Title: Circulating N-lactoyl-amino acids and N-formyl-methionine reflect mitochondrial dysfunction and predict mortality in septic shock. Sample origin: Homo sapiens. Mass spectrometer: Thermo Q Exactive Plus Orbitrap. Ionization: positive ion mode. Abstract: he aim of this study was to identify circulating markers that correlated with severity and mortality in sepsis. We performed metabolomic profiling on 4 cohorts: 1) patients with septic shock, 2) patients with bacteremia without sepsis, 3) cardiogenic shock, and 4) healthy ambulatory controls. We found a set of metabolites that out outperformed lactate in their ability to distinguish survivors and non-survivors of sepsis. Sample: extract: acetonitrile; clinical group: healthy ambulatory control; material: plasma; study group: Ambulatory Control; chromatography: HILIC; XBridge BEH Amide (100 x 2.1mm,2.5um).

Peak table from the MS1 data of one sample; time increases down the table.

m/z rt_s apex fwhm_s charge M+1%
314.183 422 2.4e5 6 - -
247.140 422 1.3e5 6 - -
157.074 422 1.0e5 37 - -
219.134 422 7.8e4 6 - -
156.593 422 4.9e4 9 - -
255.134 422 4.7e4 6 - -
273.144 422 4.3e4 15 - -
84.081 424 1.0e5 9 - -
81.045 424 7.7e4 164 - -
198.085 424 5.8e4 29 - -
189.124 424 3.6e4 9 - -
263.013 425 7.9e5 18 1 6
304.162 425 1.7e5 8 - -
375.099 425 7.7e4 66 - -
218.109 425 7.4e4 5 - -
446.136 425 4.6e4 58 - -
214.059 425 3.5e4 28 - -
199.069 425 3.5e4 23 - -
278.987 426 5.0e5 13 1 6
284.995 426 1.8e5 28 - -
322.077 426 9.8e4 5 - -
289.162 426 3.7e4 5 - -
169.058 427 3.7e5 50 1 7
185.033 427 1.4e5 41 - -
306.977 427 1.0e5 26 - -
142.027 427 7.7e4 81 - -
155.043 427 6.0e4 59 - -
194.033 427 5.2e4 37 - -
151.048 427 4.9e4 37 - -
392.982 427 4.4e4 66 - -
178.059 429 1.9e5 46 - -
225.124 430 4.8e5 8 1 12
226.116 430 2.3e5 14 1 10
233.150 430 2.2e5 6 - -
242.090 430 1.3e5 13 - -
211.108 430 8.5e4 8 - -
204.135 431 2.4e5 11 1 8
275.172 431 3.8e4 5 - -
196.010 432 5.3e4 30 - -
302.135 434 1.4e5 15 1 14
206.056 436 3.4e5 19 - -
298.138 436 7.1e4 9 - -
370.074 436 5.4e4 21 - -
251.160 436 4.8e4 6 - -
314.112 436 4.3e4 9 - -
262.051 438 2.0e5 14 - -
222.029 438 8.4e4 21 - -
318.177 438 6.6e4 6 - -
290.171 438 6.3e4 5 - -
530.788 438 4.5e4 14 - -
232.141 440 7.3e4 10 - -
304.162 441 8.3e5 6 1 13
290.146 443 6.3e4 14 - -
119.082 443 4.5e4 68 - -
288.167 443 3.6e4 5 - -
272.172 444 6.2e4 10 - -
156.071 445 3.7e4 40 - -
279.155 447 6.6e4 14 - -
263.160 447 5.6e4 14 - -
276.156 448 2.9e5 9 1 11
386.124 448 5.5e4 67 - -
194.103 448 5.4e4 214 - -
262.140 449 5.0e4 12 - -
263.038 449 4.4e4 59 - -
689.211 451 5.4e5 6 1 27
281.049 451 1.3e5 29 - -
239.002 451 1.3e5 59 - -
705.185 451 1.1e5 6 - -
667.229 451 8.2e4 6 - -
85.029 451 6.8e4 8 - -
325.113 451 5.8e4 6 - -
254.976 451 5.0e4 52 - -
97.029 451 4.6e4 6 - -
711.193 451 4.5e4 6 - -
684.256 452 3.6e5 6 1 27
263.056 452 6.9e4 66 - -
315.065 452 6.0e4 5 - -
297.022 452 5.6e4 19 - -
172.108 452 5.1e4 10 - -
188.116 453 2.3e5 6 2 15
375.224 453 1.3e5 5 - -
244.166 454 5.6e4 13 - -
204.148 456 1.9e5 12 - -
164.074 456 9.5e4 16 - -
214.032 456 6.1e4 72 - -
144.928 457 4.7e5 65 - -
399.145 457 1.7e5 16 1 17
236.998 457 1.4e5 98 - -
315.069 457 8.7e4 8 - -
158.129 457 7.5e4 13 - -
142.939 457 6.8e4 65 - -
78.956 457 6.1e4 70 - -
168.946 458 1.3e5 67 - -
339.038 458 1.2e5 55 - -
234.918 458 1.1e5 65 - -
258.980 458 5.4e4 71 - -
184.920 460 6.3e4 61 - -
185.990 460 4.3e4 55 - -
146.926 460 3.6e4 64 - -
242.642 461 1.3e5 9 2 19
